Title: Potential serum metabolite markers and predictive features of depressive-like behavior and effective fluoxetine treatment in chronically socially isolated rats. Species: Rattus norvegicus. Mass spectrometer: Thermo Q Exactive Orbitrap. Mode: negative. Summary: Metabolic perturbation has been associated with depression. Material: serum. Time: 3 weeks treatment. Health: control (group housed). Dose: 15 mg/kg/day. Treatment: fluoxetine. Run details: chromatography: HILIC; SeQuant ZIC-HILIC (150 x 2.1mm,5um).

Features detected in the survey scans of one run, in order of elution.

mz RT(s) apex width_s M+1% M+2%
178.9211 1027 2.4e4 10 - -
262.9895 1027 2.3e4 46 - -
324.0923 1027 2.2e4 13 - -
243.9679 1027 2.0e4 189 - -
307.1023 1027 1.9e4 13 - -
220.0079 1027 1.6e4 69 - -
230.1513 1027 1.2e4 16 - -
215.0104 1027 9.6e3 56 - -
202.1204 1031 8.0e4 16 - -
229.9526 1031 2.5e4 26 - -
293.0489 1031 1.2e4 70 - -
240.9468 1031 8.5e3 99 - -
89.0475 1034 6.9e4 53 - -
135.0311 1037 3.4e5 36 - -
129.0573 1037 3.1e5 20 - -
157.0127 1037 2.7e5 192 - -
233.1509 1037 2.3e5 13 10 -
277.0127 1037 1.9e5 13 - -
89.0025 1037 8.1e4 49 - -
199.0706 1037 7.1e4 13 - -
318.0160 1037 6.6e4 13 - -
363.0971 1037 5.5e4 13 - -
96.9704 1037 5.2e4 297 - -
89.0159 1037 4.8e4 30 - -
266.9839 1037 3.6e4 13 - -
173.1304 1037 3.1e4 13 - -
247.1300 1037 2.0e4 13 - -
345.0000 1037 1.7e4 13 - -
231.0075 1037 1.7e4 13 - -
321.0388 1037 1.5e4 13 - -
196.9212 1037 1.3e4 43 - -
256.9555 1037 1.2e4 13 - -
112.0054 1037 1.1e4 49 - -
108.0468 1037 1.0e4 393 - -
128.0729 1037 8.8e3 46 - -
87.0207 1037 8.7e3 36 - -
101.0254 1040 2.9e5 13 - -
201.0387 1040 2.3e5 89 - -
122.0260 1040 1.3e5 432 - -
221.0126 1040 8.1e4 62 - -
187.0426 1040 7.7e4 36 - -
185.0130 1040 4.0e4 36 - -
211.9140 1040 3.8e4 186 - -
224.9997 1040 3.6e4 185 - -
251.0773 1040 3.4e4 36 - -
128.0462 1040 2.2e4 148 - -
306.9992 1040 1.5e4 50 - -
171.9873 1040 1.2e4 69 - -
199.0229 1040 1.0e4 33 - -
119.0264 1040 9.8e3 86 - -
229.9374 1040 9.2e3 166 - -
204.0485 1040 9.1e3 123 - -
121.0056 1040 8.4e3 56 - -
91.0293 1044 2.5e5 63 - -
269.0877 1044 1.4e5 70 14 -
86.0002 1044 1.3e5 26 - -
148.9810 1044 1.9e4 166 - -
186.0463 1044 1.8e4 36 - -
187.0087 1044 1.4e4 50 - -
95.0257 1044 1.3e4 53 - -
631.8060 1044 9.7e3 36 - -
160.0229 1044 9.5e3 43 - -
134.0372 1044 8.5e3 30 - -
146.0372 1044 8.2e3 39 - -
174.0028 1047 3.1e5 166 - -
292.9866 1047 1.6e4 169 - -
379.0503 1047 1.3e4 13 - -
162.0206 1047 1.0e4 36 - -
103.9531 1047 9.8e3 146 - -
116.0447 1047 9.1e3 185 - -
118.9054 1050 2.2e5 70 - -
211.0841 1050 2.7e4 13 - -
89.0059 1054 1.6e4 36 - -
77.0157 1054 1.5e4 69 - -
177.0129 1057 1.0e4 70 - -
164.0476 1057 8.3e3 83 - -
215.0334 1060 4.8e4 76 - -
112.9836 1060 1.5e4 83 - -
127.0045 1060 1.1e4 106 - -
161.0942 1064 1.9e5 13 - -
86.0002 1064 1.5e5 70 - -
89.0028 1064 6.9e4 17 - -
213.9111 1064 2.4e4 86 - -
342.9571 1064 1.3e4 66 - -
129.9375 1064 1.3e4 261 - -
175.0062 1064 1.3e4 93 - -
78.9191 1064 9.2e3 360 - -
61.9882 1067 5.2e5 59 - -
101.0254 1067 3.1e5 27 - -
71.0139 1067 1.1e5 80 - -
217.0301 1067 2.2e4 43 - -
112.9910 1067 1.6e4 33 - -
340.9600 1067 1.2e4 50 - -
101.9820 1067 1.0e4 136 - -
80.9172 1067 9.7e3 482 - -
308.9963 1067 9.6e3 93 - -
89.0075 1074 1.8e4 27 - -
61.9883 1077 4.4e5 37 - -
89.0342 1077 5.3e4 63 - -
293.1353 1077 4.5e4 23 - -
89.0472 1080 6.7e4 33 - -
242.0520 1080 5.0e4 50 - -
160.0625 1080 8.9e3 17 - -
187.1095 1087 1.0e5 13 - -
375.1383 1087 8.2e4 17 - -
315.1653 1087 4.8e4 17 - -
230.1260 1087 3.8e4 13 - -
443.1259 1087 1.7e4 13 - -
129.0206 1090 2.9e4 37 - -
365.1095 1090 1.4e4 17 - -
78.9594 1090 1.1e4 106 - -
94.0395 1090 1.0e4 89 - -
91.0293 1094 2.4e5 47 - -
130.9312 1094 5.5e4 688 - -
89.0032 1097 6.3e4 40 - -
300.9626 1097 1.2e4 70 - -
77.0154 1097 1.1e4 27 - -
394.8903 1097 1.0e4 103 - -
127.9405 1100 1.3e4 153 - -
346.9680 1100 8.9e3 109 - -
368.9497 1100 8.6e3 93 - -
89.0023 1104 7.0e4 13 - -
89.0345 1104 3.1e4 23 - -
269.0254 1104 1.2e4 162 - -
160.0228 1104 8.6e3 33 - -
89.0467 1107 5.1e4 13 - -
246.1460 1107 2.1e4 13 - -
112.9910 1107 1.5e4 36 - -
245.8746 1107 9.6e3 139 - -
99.9266 1110 8.3e3 30 - -
89.0473 1114 7.0e4 63 - -
91.0072 1114 1.5e4 23 - -
337.0129 1114 1.1e4 99 - -
152.0363 1114 1.0e4 129 - -
148.0449 1117 1.8e4 129 - -
324.9238 1117 1.6e4 106 - -
88.0412 1117 1.0e4 155 - -
233.1549 1117 9.6e3 313 - -
169.0878 1117 8.8e3 46 - -
129.0570 1120 3.4e5 90 - -
128.0366 1120 1.2e5 36 - -
72.9932 1123 3.9e4 192 - -
203.9372 1123 2.8e4 696 - -
82.9464 1123 2.2e4 518 - -
171.9479 1123 2.2e4 153 - -
157.0879 1123 1.2e4 27 - -
127.0046 1123 8.7e3 109 - -
140.0113 1123 8.7e3 13 - -
61.9882 1127 5.1e5 43 - -
101.0254 1127 3.9e5 126 - -
160.8430 1127 3.9e5 56 - -
116.9084 1127 2.5e5 110 - -
91.0293 1127 2.4e5 30 - -
86.0002 1127 1.4e5 86 - -
191.9331 1127 2.3e4 199 - -
77.0154 1127 1.3e4 30 - -
112.0054 1127 1.1e4 165 - -
94.0052 1127 9.3e3 70 - -
162.8401 1130 4.0e5 46 - -
155.8752 1130 1.6e5 179 - -
137.0255 1130 8.2e4 808 - -
89.0162 1130 4.5e4 20 - -
159.8705 1130 2.3e4 129 - -
316.9476 1130 2.2e4 96 - -
161.8767 1130 1.7e4 60 - -
306.9191 1130 1.3e4 40 - -
118.0172 1130 8.3e3 136 - -
75.0089 1133 3.5e5 17 - -
326.9032 1133 1.2e4 73 - -
302.9419 1133 1.2e4 67 - -
114.9354 1133 9.8e3 195 - -
129.9609 1133 8.6e3 70 - -
89.0223 1140 2.7e5 60 - -
89.0342 1140 3.7e4 40 - -
360.9739 1140 9.0e3 63 - -
121.0056 1140 8.6e3 129 - -
256.9367 1143 1.7e4 116 - -
77.0156 1143 1.2e4 33 - -
224.0781 1143 1.1e4 99 - -
278.9809 1143 9.9e3 60 - -
315.2040 1143 9.3e3 13 - -
103.0411 1147 5.7e5 60 - -
126.9372 1147 5.1e5 512 - -
128.9343 1147 3.3e5 373 - -
128.0366 1147 1.3e5 50 - -
73.9707 1147 8.7e4 267 - -
120.9025 1147 8.6e4 215 - -
94.9257 1147 2.5e4 245 - -
84.9436 1147 1.7e4 435 - -
238.9498 1147 1.7e4 66 - -
75.0089 1150 3.9e5 50 - -
116.9085 1150 2.6e5 13 - -
91.0293 1150 2.3e5 53 - -
303.2327 1153 9.2e3 26 - -
352.8538 1153 8.1e3 26 - -
232.9756 1160 2.2e4 106 - -
100.9545 1160 8.9e3 23 - -
77.0154 1167 1.7e4 26 - -
118.9054 1170 2.6e5 145 - -
116.9084 1170 2.5e5 72 - -
71.0139 1170 8.1e4 30 - -
92.9285 1170 3.5e4 205 - -
68.9957 1170 1.1e4 99 - -
89.0473 1173 7.0e4 20 - -
146.9842 1173 5.1e4 182 - -
129.0206 1173 3.0e4 30 - -
136.0415 1180 1.5e4 446 - -
122.0341 1180 1.2e4 30 - -
61.9882 1186 4.3e5 40 - -
89.0475 1186 6.9e4 23 - -
89.0070 1186 1.6e4 49 - -
112.9829 1186 1.4e4 26 - -
218.8915 1186 9.0e3 63 - -
221.0307 1190 1.1e4 63 - -
170.9452 1190 1.1e4 184 - -
247.8716 1190 8.5e3 205 - -
135.0771 1193 1.9e4 555 - -
94.0395 1193 9.0e3 63 - -
354.9570 1200 1.5e4 66 - -
100.9545 1200 1.1e4 33 - -
221.9927 1200 8.7e3 43 - -
304.9138 1203 8.8e4 33 8 -
242.9435 1203 6.6e4 56 - -
89.0024 1203 6.2e4 49 - -
174.9648 1203 3.3e4 43 - -
143.0724 1203 2.4e4 346 - -
174.9483 1203 2.3e4 26 - -
130.9668 1203 1.9e4 43 - -
197.0228 1203 1.9e4 115 - -
174.9672 1203 1.2e4 26 - -
460.9532 1203 1.0e4 36 - -
388.8735 1203 9.3e3 63 - -
386.8940 1203 8.8e3 56 - -
146.9623 1206 4.1e5 39 2 -
218.9826 1206 2.4e5 49 6 -
118.9675 1206 9.4e4 36 - -
178.9498 1206 9.3e4 46 - -
320.8861 1206 5.8e4 39 - -
348.9400 1206 3.3e4 36 - -
208.9540 1206 2.0e4 59 - -
166.9252 1206 1.5e4 33 - -
182.9466 1206 1.4e4 20 - -
130.8763 1206 1.3e4 53 - -
150.9550 1206 1.0e4 30 - -
448.8645 1206 8.2e3 16 - -
232.9981 1206 8.0e3 23 - -
117.0571 1209 9.8e4 20 - -
188.9724 1209 8.7e4 36 - -
174.9506 1209 2.9e4 33 - -
191.9470 1209 2.6e4 49 - -
372.9010 1209 1.7e4 26 - -
235.9726 1209 1.2e4 49 - -
177.9530 1209 9.0e3 30 - -
130.9587 1209 8.6e3 95 - -
334.9016 1209 8.5e3 43 - -
162.0206 1209 8.1e3 115 - -
164.9281 1213 4.7e4 46 - -
286.9695 1213 4.4e4 63 - -
263.0083 1213 3.5e4 56 - -
330.9957 1213 1.9e4 76 - -
392.9662 1213 1.7e4 30 - -
124.8868 1213 9.5e3 49 - -
216.9671 1213 8.7e3 62 - -
71.0139 1216 8.3e4 82 - -
174.9632 1216 1.8e4 30 - -
416.9273 1216 1.6e4 43 - -
276.9409 1216 8.9e3 30 - -
160.8430 1219 3.5e5 23 - -
129.0206 1219 2.6e4 46 - -
318.9067 1219 2.1e4 53 - -
310.9309 1219 1.5e4 63 - -
193.8776 1219 1.2e4 56 - -
168.8764 1219 8.7e3 56 - -
61.9883 1229 4.0e5 20 - -
121.0722 1229 1.1e4 106 - -
77.0153 1229 9.1e3 23 - -
121.0308 1232 1.1e5 968 - -
384.9352 1232 1.2e4 195 - -
89.0478 1236 6.9e4 23 - -
89.0156 1236 3.9e4 33 - -
75.0089 1239 3.7e5 26 - -
122.8996 1239 1.2e4 145 - -
398.9832 1239 9.8e3 115 - -
94.9728 1242 3.0e4 625 - -
61.9882 1246 4.5e5 30 - -
126.9390 1246 8.7e3 20 - -
452.9223 1246 8.6e3 198 - -
240.9468 1246 8.3e3 59 - -
89.0163 1252 5.3e4 33 - -
89.0343 1252 4.4e4 56 - -
135.0311 1252 4.0e4 323 - -
630.8030 1252 1.3e4 56 - -
77.0156 1252 1.3e4 36 - -
180.8796 1252 1.2e4 112 - -
75.0091 1256 3.1e5 16 - -
136.8643 1262 5.4e5 13 - -
160.8430 1262 4.8e5 40 - -
231.9319 1262 4.1e5 13 - -
235.9263 1262 2.9e5 13 - -
336.8586 1262 2.2e5 13 - -
91.0293 1262 2.1e5 43 - -
230.9971 1262 1.2e5 13 - -
138.8614 1262 9.2e4 13 - -
362.8752 1262 7.9e4 13 - -
187.9426 1262 7.2e4 13 - -
123.9477 1262 6.5e4 13 - -
89.0473 1262 6.4e4 66 - -
125.8744 1262 5.2e4 13 - -
232.9314 1262 3.9e4 16 - -
151.0411 1262 3.6e4 135 - -
214.8805 1262 3.0e4 13 - -
98.9078 1262 2.7e4 13 - -
127.8715 1262 2.6e4 30 - -
178.8160 1262 2.5e4 13 - -
141.9137 1262 2.4e4 20 - -
103.9212 1262 2.4e4 16 - -
129.9609 1262 2.3e4 20 - -
122.8955 1262 2.2e4 16 - -
229.9372 1262 2.0e4 16 - -
182.8973 1262 2.0e4 13 - -
192.9333 1262 1.4e4 43 - -
112.9910 1262 1.3e4 59 - -
153.9010 1262 1.2e4 20 - -
170.8341 1262 1.1e4 33 - -
116.9658 1262 9.8e3 49 - -
265.1477 1262 9.7e3 30 - -
180.9245 1262 8.2e3 86 - -
116.9085 1265 2.5e5 40 - -
118.9054 1265 2.3e5 40 - -
89.0139 1269 2.3e4 36 - -
123.0294 1269 9.5e3 270 - -
94.9815 1269 8.3e3 40 - -
160.8430 1272 5.3e5 36 - -
129.0572 1272 3.0e5 26 - -
166.8340 1272 2.2e4 89 - -
112.9838 1272 1.2e4 30 - -
129.0205 1275 2.5e4 20 - -
115.0221 1275 2.1e4 327 - -
103.0411 1279 5.4e5 135 - -
116.9084 1279 2.8e5 56 - -
118.9054 1279 2.5e5 43 - -
120.9025 1279 7.8e4 49 - -
187.0427 1279 2.7e4 92 - -
269.0252 1279 1.4e4 36 - -
112.9829 1279 1.3e4 33 - -
337.0129 1279 9.5e3 96 - -
61.9882 1282 4.4e5 36 - -
66.0097 1288 4.2e4 231 - -
94.0395 1295 9.6e3 105 - -
127.0041 1295 8.6e3 92 - -
91.0293 1298 2.2e5 53 - -
292.9865 1298 1.3e4 53 - -
129.0570 1302 3.4e5 49 - -
162.9834 1302 2.5e4 148 - -
164.8919 1302 1.5e4 191 - -
103.9530 1302 9.7e3 112 - -
136.0526 1302 8.4e3 59 - -
186.0463 1302 8.1e3 102 - -
164.8369 1305 1.8e5 208 - -
128.0366 1305 1.2e5 221 - -
120.9025 1305 8.5e4 23 - -
145.0518 1305 4.9e4 198 - -
89.0161 1305 4.6e4 43 - -
183.8490 1305 4.1e4 82 - -
140.9873 1305 3.9e4 546 - -
185.8460 1305 2.6e4 161 - -
161.8435 1305 1.5e4 79 - -
218.8915 1305 8.2e3 82 - -
61.9883 1308 4.1e5 16 - -
89.0483 1308 4.5e4 20 - -
89.0420 1308 1.2e4 72 - -
71.0139 1315 7.8e4 125 - -
158.8477 1315 4.5e4 138 - -
221.0127 1315 1.1e4 92 - -
89.0342 1318 4.1e4 36 - -
243.9680 1318 1.3e4 53 - -
176.8441 1318 9.6e3 320 - -
185.0130 1318 8.9e3 112 - -
163.8406 1321 1.6e4 76 - -
129.0206 1325 2.3e4 63 - -
94.0055 1325 9.5e3 76 - -
302.9631 1331 9.7e3 23 - -
75.0090 1335 3.4e5 13 - -
116.9084 1335 2.5e5 135 - -
89.0484 1335 3.7e4 16 - -
260.9161 1335 1.6e4 26 - -
112.9829 1335 1.4e4 46 - -
192.9456 1335 1.3e4 23 - -
61.9882 1338 4.6e5 49 - -
192.9294 1338 4.4e5 23 3 42
129.0570 1338 3.3e5 72 - -
146.9245 1338 2.0e5 23 - -
90.9341 1338 1.0e5 23 - -
116.9299 1338 8.6e4 278 - -
148.9197 1338 8.5e4 23 - -
89.0162 1338 4.0e4 20 - -
92.9298 1338 3.6e4 16 - -
102.9345 1338 2.4e4 23 - -
196.9224 1338 2.3e4 20 - -
206.9449 1338 1.9e4 20 - -
